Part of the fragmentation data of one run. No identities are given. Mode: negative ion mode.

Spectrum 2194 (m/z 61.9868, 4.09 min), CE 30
Peak m/z  Abund
61.9867  100

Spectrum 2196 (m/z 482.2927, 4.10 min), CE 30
Peak m/z  Abund
482.2926  100
53.5874  3
120.5694  1
197.4701  1

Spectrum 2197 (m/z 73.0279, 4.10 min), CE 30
Peak m/z  Abund
73.0279  100
59.4539  5
53.5408  5
63.4864  5

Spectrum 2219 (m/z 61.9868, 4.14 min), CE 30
Peak m/z  Abund
61.9868  100

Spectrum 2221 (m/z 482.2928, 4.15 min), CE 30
Peak m/z  Abund
482.2924  100
53.5873  4
197.4780  1
304.2067  1

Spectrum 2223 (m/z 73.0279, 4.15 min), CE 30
Peak m/z  Abund
73.0279  100
67.7037  6

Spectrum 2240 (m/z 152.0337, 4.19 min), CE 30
Peak m/z  Abund
108.0438  100
152.0333  25

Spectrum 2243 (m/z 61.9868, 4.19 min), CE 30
Peak m/z  Abund
61.9867  100

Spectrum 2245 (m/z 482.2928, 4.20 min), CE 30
Peak m/z  Abund
482.2926  100
53.5873  3
197.4682  2
120.5693  1
53.5904  1

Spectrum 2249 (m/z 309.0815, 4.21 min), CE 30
Peak m/z  Abund
263.0769  100
202.4727  49
105.3308  29
223.3674  28
135.0290  27
64.1353  27
59.7862  26
298.0804  25
107.1925  23
66.2964  22

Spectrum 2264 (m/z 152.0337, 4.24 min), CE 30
Peak m/z  Abund
108.0438  100
152.0337  25
132.0114  2

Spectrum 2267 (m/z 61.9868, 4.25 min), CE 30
Peak m/z  Abund
61.9868  100

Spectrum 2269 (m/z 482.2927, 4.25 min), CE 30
Peak m/z  Abund
482.2927  100
53.5873  3
197.4759  2
53.5904  1
120.5695  1

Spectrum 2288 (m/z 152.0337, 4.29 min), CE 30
Peak m/z  Abund
108.0438  100
152.0334  27

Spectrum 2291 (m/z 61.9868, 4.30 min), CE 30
Peak m/z  Abund
61.9867  100

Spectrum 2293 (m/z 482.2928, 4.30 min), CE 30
Peak m/z  Abund
482.2925  100
53.5874  3
197.4671  3
120.5700  1
53.5905  1
304.2089  1

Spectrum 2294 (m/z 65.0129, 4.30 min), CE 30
Peak m/z  Abund
65.0129  100
64.0050  2

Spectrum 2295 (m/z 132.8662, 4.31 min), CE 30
Peak m/z  Abund
132.8662  100
126.3490  2
97.0914  2
64.9518  2

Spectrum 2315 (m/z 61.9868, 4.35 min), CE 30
Peak m/z  Abund
61.9868  100

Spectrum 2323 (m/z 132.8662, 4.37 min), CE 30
Peak m/z  Abund
132.8661  100
130.6257  3
118.8895  3
97.6807  2
88.2102  2
73.1093  2
55.2851  2

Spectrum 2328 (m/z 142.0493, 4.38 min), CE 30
Peak m/z  Abund
100.0386  100
118.8039  24
73.3721  23
59.4916  19

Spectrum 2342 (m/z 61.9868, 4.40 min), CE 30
Peak m/z  Abund
61.9868  100

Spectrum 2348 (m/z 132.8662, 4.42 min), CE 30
Peak m/z  Abund
132.8661  100
89.9691  2
69.9653  2
112.9627  2

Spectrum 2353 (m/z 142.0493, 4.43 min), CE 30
Peak m/z  Abund
100.0387  100
82.1762  19
51.8745  19
77.6772  18
50.6888  18

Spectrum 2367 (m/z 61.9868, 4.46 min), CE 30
Peak m/z  Abund
61.9867  100

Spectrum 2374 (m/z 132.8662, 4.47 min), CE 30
Peak m/z  Abund
132.8661  100
80.1968  2
50.3960  2
61.6120  2
93.0794  2
64.9414  2
51.5202  2
65.5481  2

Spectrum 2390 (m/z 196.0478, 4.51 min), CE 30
Peak m/z  Abund
181.0311  100
180.0275  17
160.8399  5
110.0347  4
111.0380  3

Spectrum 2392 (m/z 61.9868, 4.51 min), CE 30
Peak m/z  Abund
61.9868  100

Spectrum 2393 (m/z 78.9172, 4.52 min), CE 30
Peak m/z  Abund
78.9172  100

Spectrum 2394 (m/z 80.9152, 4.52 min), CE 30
Peak m/z  Abund
80.9152  100

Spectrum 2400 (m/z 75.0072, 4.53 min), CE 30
Peak m/z  Abund
75.0070  100

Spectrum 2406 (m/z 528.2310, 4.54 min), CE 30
Peak m/z  Abund
78.9172  100
448.3062  5

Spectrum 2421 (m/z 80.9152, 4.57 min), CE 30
Peak m/z  Abund
80.9152  100

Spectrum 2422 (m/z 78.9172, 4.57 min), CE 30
Peak m/z  Abund
78.9172  100

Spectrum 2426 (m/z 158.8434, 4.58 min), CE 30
Peak m/z  Abund
78.9172  100
158.8434  17
144.0052  4

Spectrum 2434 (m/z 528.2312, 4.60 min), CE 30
Peak m/z  Abund
78.9172  100
80.9153  4
448.3076  4

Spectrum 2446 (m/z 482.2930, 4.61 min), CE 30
Peak m/z  Abund
482.2926  100
53.5874  3
197.4739  2

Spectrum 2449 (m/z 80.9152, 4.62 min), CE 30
Peak m/z  Abund
80.9152  100

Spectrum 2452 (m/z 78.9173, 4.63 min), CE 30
Peak m/z  Abund
78.9172  100

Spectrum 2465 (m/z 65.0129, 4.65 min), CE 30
Peak m/z  Abund
65.0129  100
64.0049  2

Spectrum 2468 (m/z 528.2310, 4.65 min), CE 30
Peak m/z  Abund
78.9172  100
448.3057  3

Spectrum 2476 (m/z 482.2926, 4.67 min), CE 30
Peak m/z  Abund
482.2926  100
53.5874  3
197.3176  2
120.5700  1
53.5905  1

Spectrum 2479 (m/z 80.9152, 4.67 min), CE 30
Peak m/z  Abund
80.9152  100

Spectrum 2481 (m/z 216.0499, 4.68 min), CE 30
Peak m/z  Abund
216.0500  100
134.8632  4
136.8605  2
54.0141  1

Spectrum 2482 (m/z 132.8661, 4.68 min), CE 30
Peak m/z  Abund
132.8662  100
70.1207  2

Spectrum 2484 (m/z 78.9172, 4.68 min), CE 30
Peak m/z  Abund
78.9172  100
56.9046  1

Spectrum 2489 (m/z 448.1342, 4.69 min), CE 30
Peak m/z  Abund
74.0231  100
386.3048  7
112.0730  3

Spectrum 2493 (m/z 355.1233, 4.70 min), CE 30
Peak m/z  Abund
277.0916  100
198.6396  30
131.0339  17
304.2024  8
116.3686  8
64.5588  7
74.5751  7
67.5424  7

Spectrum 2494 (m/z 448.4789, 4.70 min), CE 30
Peak m/z  Abund
74.0231  100
386.3047  7

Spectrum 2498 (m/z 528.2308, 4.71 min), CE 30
Peak m/z  Abund
78.9172  100
448.3055  3

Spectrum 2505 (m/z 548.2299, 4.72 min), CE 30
Peak m/z  Abund
548.2293  100
115.9192  46
156.9216  41
100.9325  19
72.9913  14
99.9242  11
530.2245  7
116.9261  7
128.9269  6
94.0383  5

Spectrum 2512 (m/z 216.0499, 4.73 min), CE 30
Peak m/z  Abund
216.0500  100
54.0113  1
54.0140  1

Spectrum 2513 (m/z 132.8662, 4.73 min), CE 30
Peak m/z  Abund
132.8661  100
64.6446  3
83.0764  2

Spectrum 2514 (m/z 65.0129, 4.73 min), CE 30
Peak m/z  Abund
65.0129  100
54.0766  1

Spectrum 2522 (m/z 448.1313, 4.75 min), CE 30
Peak m/z  Abund
74.0231  100
386.3053  7

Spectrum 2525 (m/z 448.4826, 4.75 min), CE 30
Peak m/z  Abund
74.0231  100
386.3044  8
112.0729  3

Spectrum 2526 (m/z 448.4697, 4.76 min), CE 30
Peak m/z  Abund
74.0231  100
386.3055  7
112.0730  2

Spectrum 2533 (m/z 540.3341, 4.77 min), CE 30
Peak m/z  Abund
540.3339  100
60.0366  2
109.0401  2
114.9013  2

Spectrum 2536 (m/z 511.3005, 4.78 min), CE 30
Peak m/z  Abund
61.9868  100
448.3051  6

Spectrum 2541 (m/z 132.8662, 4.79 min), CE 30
Peak m/z  Abund
132.8661  100
98.0300  2
121.9203  2

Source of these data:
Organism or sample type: Homo sapiens
Instrument: Thermo Q Exactive Plus Orbitrap
Preparation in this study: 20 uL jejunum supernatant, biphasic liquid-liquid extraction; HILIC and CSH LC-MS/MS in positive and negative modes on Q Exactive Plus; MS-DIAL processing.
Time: time point 13
Material: jejunum lumen supernatant
Method: HILIC, negative mode
This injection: factor: Time point 13
Data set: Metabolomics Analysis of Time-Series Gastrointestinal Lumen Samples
